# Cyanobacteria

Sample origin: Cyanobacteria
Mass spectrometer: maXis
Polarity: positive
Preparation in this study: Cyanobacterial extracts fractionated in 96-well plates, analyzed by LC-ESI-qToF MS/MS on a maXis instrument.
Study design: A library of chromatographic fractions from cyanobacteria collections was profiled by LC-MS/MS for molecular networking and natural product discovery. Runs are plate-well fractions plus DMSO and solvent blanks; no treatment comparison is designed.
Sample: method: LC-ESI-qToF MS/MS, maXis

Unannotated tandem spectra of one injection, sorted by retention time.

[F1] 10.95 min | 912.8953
494.566 | 100; 495.568 | 67; 362.927 | 11; 438.495 | 10; 226.957 | 9; 910.688 | 9; 250.119 | 9; 496.571 | 9; 518.410 | 8; 275.128 | 8; 441.299 | 8; 158.966 | 7; 506.323 | 7; 286.306 | 7; 909.734 | 7; 442.302 | 7; 503.206 | 7; 594.194 | 7

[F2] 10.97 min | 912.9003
494.566 | 100; 495.567 | 43; 226.950 | 12; 466.534 | 10; 339.057 | 10; 608.798 | 9; 702.859 | 9; 496.581 | 9; 252.871 | 9; 473.390 | 9; 490.319 | 8; 502.893 | 8; 762.688 | 8; 217.035 | 8; 242.922 | 8; 416.884 | 8; 493.559 | 8; 869.578 | 8

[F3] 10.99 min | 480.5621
441.293 | 100; 442.291 | 36; 256.296 | 21; 369.109 | 14; 97.100 | 14; 162.940 | 13; 227.209 | 12; 242.280 | 12; 251.086 | 12; 270.309 | 11; 464.429 | 11; 442.134 | 11; 443.307 | 11; 228.260 | 10; 159.963 | 10; 291.794 | 10; 281.032 | 9; 243.947 | 9

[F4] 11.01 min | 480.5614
441.293 | 100; 442.298 | 26; 256.300 | 19; 243.279 | 13; 443.321 | 11; 338.372 | 10; 270.316 | 10; 252.890 | 10; 368.780 | 10; 226.945 | 9; 442.372 | 9; 230.929 | 9; 462.792 | 8; 367.417 | 8; 477.324 | 8; 413.263 | 8; 478.321 | 8; 233.185 | 7

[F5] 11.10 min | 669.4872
226.949 | 100; 357.203 | 78; 413.221 | 31; 547.355 | 31; 358.203 | 30; 667.443 | 30; 430.917 | 27; 562.862 | 27; 158.962 | 26; 566.897 | 26; 273.186 | 25; 301.211 | 24; 666.499 | 21; 90.976 | 21; 335.190 | 21; 386.148 | 21; 417.257 | 21; 313.281 | 20

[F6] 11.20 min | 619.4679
616.421 | 100; 299.193 | 78; 617.420 | 74; 617.539 | 58; 602.002 | 47; 300.215 | 45; 616.468 | 44; 430.383 | 42; 508.264 | 42; 608.789 | 42; 167.141 | 41; 291.183 | 40; 617.481 | 40; 608.863 | 39; 616.381 | 39; 617.937 | 38; 167.064 | 37; 282.316 | 35

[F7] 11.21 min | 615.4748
613.455 | 100; 363.190 | 97; 613.358 | 78; 226.955 | 68; 205.103 | 60; 487.270 | 56; 613.305 | 56; 228.110 | 55; 432.416 | 54; 360.186 | 53; 570.393 | 52; 159.083 | 51; 364.201 | 51; 612.478 | 51; 362.918 | 49; 341.208 | 48; 477.888 | 48; 613.594 | 48

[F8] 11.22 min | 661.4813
658.462 | 100; 659.474 | 97; 349.201 | 95; 405.226 | 93; 510.557 | 76; 524.825 | 75; 456.840 | 72; 252.871 | 68; 475.315 | 65; 659.562 | 63; 658.494 | 57; 524.911 | 50; 371.335 | 49; 402.229 | 49; 121.098 | 48; 119.041 | 47; 648.507 | 47; 281.190 | 46

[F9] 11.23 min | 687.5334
685.433 | 100; 375.247 | 68; 685.501 | 46; 432.282 | 29; 295.112 | 21; 210.997 | 18; 319.158 | 15; 588.382 | 15; 347.187 | 15; 431.274 | 15; 669.593 | 15; 291.115 | 15; 364.198 | 15; 430.217 | 15; 684.491 | 15; 683.489 | 14; 299.181 | 14; 466.840 | 14

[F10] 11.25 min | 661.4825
349.199 | 100; 405.223 | 73; 659.486 | 53; 350.198 | 50; 158.963 | 36; 658.482 | 33; 362.934 | 29; 226.949 | 25; 313.264 | 23; 456.839 | 23; 428.788 | 20; 590.444 | 20; 335.224 | 18; 175.031 | 17; 566.924 | 17; 552.754 | 17; 388.912 | 16; 425.332 | 16

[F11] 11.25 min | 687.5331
685.437 | 100; 158.962 | 27; 226.947 | 26; 375.247 | 23; 685.634 | 22; 685.514 | 22; 431.275 | 19; 685.563 | 19; 350.253 | 18; 487.302 | 18; 389.203 | 18; 503.859 | 17; 487.354 | 17; 277.186 | 17; 641.441 | 17; 684.407 | 17; 598.818 | 16; 333.165 | 16

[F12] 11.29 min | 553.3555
497.276 | 100; 498.281 | 33; 441.214 | 12; 442.220 | 4; 499.284 | 4; 551.365 | 4; 538.309 | 4; 539.307 | 4; 550.568 | 3; 254.278 | 3; 550.630 | 2; 515.274 | 2; 209.153 | 2; 158.958 | 2; 391.329 | 2; 426.173 | 2; 367.227 | 2; 270.274 | 2

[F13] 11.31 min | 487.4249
216.922 | 100; 485.347 | 96; 473.273 | 73; 227.014 | 67; 147.115 | 64; 172.110 | 64; 304.301 | 63; 475.788 | 58; 484.515 | 57; 271.263 | 53; 443.294 | 51; 218.916 | 49; 373.197 | 49; 453.792 | 48; 251.149 | 47; 468.979 | 47; 362.923 | 42; 226.942 | 32

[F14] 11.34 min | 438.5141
214.252 | 100; 243.287 | 26; 421.396 | 25; 216.921 | 22; 286.303 | 21; 372.164 | 21; 371.157 | 21; 283.283 | 19; 361.347 | 19; 400.207 | 19; 242.286 | 17

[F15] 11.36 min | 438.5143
371.154 | 100; 304.986 | 85; 389.894 | 75; 286.299 | 71; 243.286 | 67; 369.144 | 67; 428.852 | 67; 288.313 | 61; 212.236 | 60; 436.146 | 58; 315.149 | 55; 191.242 | 53; 302.963 | 50; 321.887 | 49; 436.911 | 49; 371.051 | 48; 435.759 | 48; 409.909 | 45

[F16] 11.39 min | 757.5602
226.954 | 100; 691.378 | 89; 712.374 | 77; 253.080 | 76; 291.183 | 61; 508.592 | 61; 462.190 | 58; 658.832 | 58; 158.958 | 57; 284.829 | 57; 312.181 | 57; 364.927 | 57; 455.526 | 57; 597.333 | 57; 617.483 | 56; 488.880 | 55; 753.535 | 55; 351.177 | 53

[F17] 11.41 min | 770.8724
226.949 | 100; 158.962 | 23; 566.885 | 21; 498.902 | 21; 702.861 | 18; 430.912 | 17; 768.700 | 9; 294.938 | 9; 499.905 | 8; 362.917 | 8; 634.873 | 8; 767.514 | 8; 494.557 | 7; 227.026 | 7; 266.095 | 6; 295.943 | 6; 318.216 | 6; 159.966 | 6

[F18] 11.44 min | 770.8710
226.950 | 100; 430.914 | 49; 566.889 | 46; 498.907 | 33; 158.962 | 27; 227.963 | 19; 767.551 | 17; 362.923 | 16; 634.877 | 15; 146.110 | 12; 702.877 | 11; 460.822 | 10; 292.135 | 10; 524.705 | 10; 567.898 | 10; 166.090 | 10; 253.882 | 10; 309.097 | 10

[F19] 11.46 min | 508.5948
256.293 | 100; 506.556 | 71; 158.967 | 66; 442.297 | 65; 506.523 | 59; 226.951 | 54; 441.295 | 50; 254.283 | 49; 146.081 | 43; 505.521 | 41; 256.266 | 35; 395.237 | 33; 271.322 | 32; 464.529 | 32; 301.157 | 32; 109.025 | 31; 124.113 | 29; 453.788 | 29

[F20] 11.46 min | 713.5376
226.947 | 100; 711.568 | 60; 430.909 | 53; 158.968 | 48; 391.149 | 48; 403.244 | 48; 557.405 | 47; 203.045 | 46; 460.241 | 45; 389.301 | 44; 230.926 | 42; 514.809 | 42; 383.888 | 41; 238.258 | 39; 248.099 | 39; 710.486 | 39; 277.139 | 38; 405.255 | 38

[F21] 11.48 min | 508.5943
441.298 | 100; 506.567 | 51; 256.296 | 50; 506.541 | 50; 471.787 | 49; 505.331 | 41; 283.320 | 41; 201.866 | 40; 256.260 | 40; 378.894 | 40; 270.317 | 38; 327.226 | 37; 465.374 | 36; 170.966 | 35; 208.883 | 35; 226.957 | 35; 302.893 | 35; 254.275 | 34

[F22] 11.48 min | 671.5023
359.217 | 100; 669.475 | 98; 518.357 | 69; 279.184 | 63; 668.616 | 62; 321.141 | 54; 184.882 | 53; 340.360 | 53; 466.827 | 52; 122.925 | 50; 237.104 | 50; 130.156 | 48; 138.093 | 48; 219.105 | 48; 313.270 | 48; 651.455 | 48; 294.937 | 47; 520.342 | 47

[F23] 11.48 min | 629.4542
317.172 | 100; 226.947 | 64; 318.180 | 56; 430.908 | 54; 627.470 | 44; 373.196 | 34; 374.234 | 33; 627.553 | 32; 354.111 | 31; 234.159 | 30; 314.277 | 27; 616.637 | 27; 289.897 | 26; 325.234 | 25; 499.378 | 25; 313.268 | 25; 369.270 | 25; 437.181 | 25

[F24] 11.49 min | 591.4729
589.429 | 100; 589.388 | 70; 226.950 | 55; 588.546 | 45; 235.131 | 40; 339.204 | 37; 201.071 | 35; 250.941 | 35; 252.879 | 34; 494.563 | 33; 589.568 | 33; 284.171 | 33; 388.855 | 33; 363.184 | 31; 588.591 | 31; 199.164 | 28; 588.458 | 28; 430.911 | 28

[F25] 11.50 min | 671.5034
226.953 | 100; 669.470 | 71; 669.508 | 59; 359.219 | 52; 360.230 | 51; 566.886 | 46; 349.210 | 38; 517.346 | 37; 311.288 | 37; 430.918 | 37; 669.960 | 34; 362.933 | 25; 547.346 | 24; 377.216 | 23; 90.975 | 22; 149.092 | 21; 668.489 | 21; 498.895 | 21

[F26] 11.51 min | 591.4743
589.380 | 100; 158.963 | 74; 456.843 | 62; 204.183 | 52; 451.495 | 48; 354.890 | 47; 524.860 | 44; 588.553 | 44; 422.794 | 43; 388.852 | 42; 226.950 | 38; 379.273 | 38; 398.361 | 38; 553.321 | 38; 201.075 | 38; 229.103 | 38; 296.340 | 38; 320.214 | 38

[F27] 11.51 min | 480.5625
441.302 | 100; 343.259 | 42; 478.388 | 40; 203.016 | 40; 226.247 | 38; 254.275 | 36; 328.368 | 34; 226.948 | 32; 477.411 | 30; 146.114 | 28; 242.280 | 28; 267.015 | 28; 442.295 | 27; 477.230 | 25

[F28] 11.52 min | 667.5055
226.952 | 100; 362.926 | 58; 665.444 | 54; 430.911 | 50; 158.962 | 46; 359.215 | 43; 313.277 | 32; 664.434 | 30; 312.296 | 27; 360.222 | 27; 311.297 | 25; 341.214 | 25; 329.245 | 23; 261.109 | 21; 365.209 | 21; 153.054 | 20; 626.990 | 20; 295.947 | 20

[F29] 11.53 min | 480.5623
441.291 | 100; 226.949 | 64; 281.040 | 58; 254.285 | 56; 442.308 | 50; 243.950 | 49; 464.520 | 41; 257.303 | 39; 243.133 | 38; 276.927 | 36; 396.128 | 36; 439.314 | 36; 308.324 | 35; 447.427 | 35; 478.510 | 35; 277.928 | 34; 381.432 | 34; 476.440 | 34

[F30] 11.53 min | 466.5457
464.516 | 100; 362.929 | 71; 352.828 | 63; 377.249 | 57; 215.271 | 52; 227.954 | 50; 252.878 | 46; 451.685 | 46; 270.316 | 43; 419.212 | 40; 400.959 | 37; 430.919 | 36
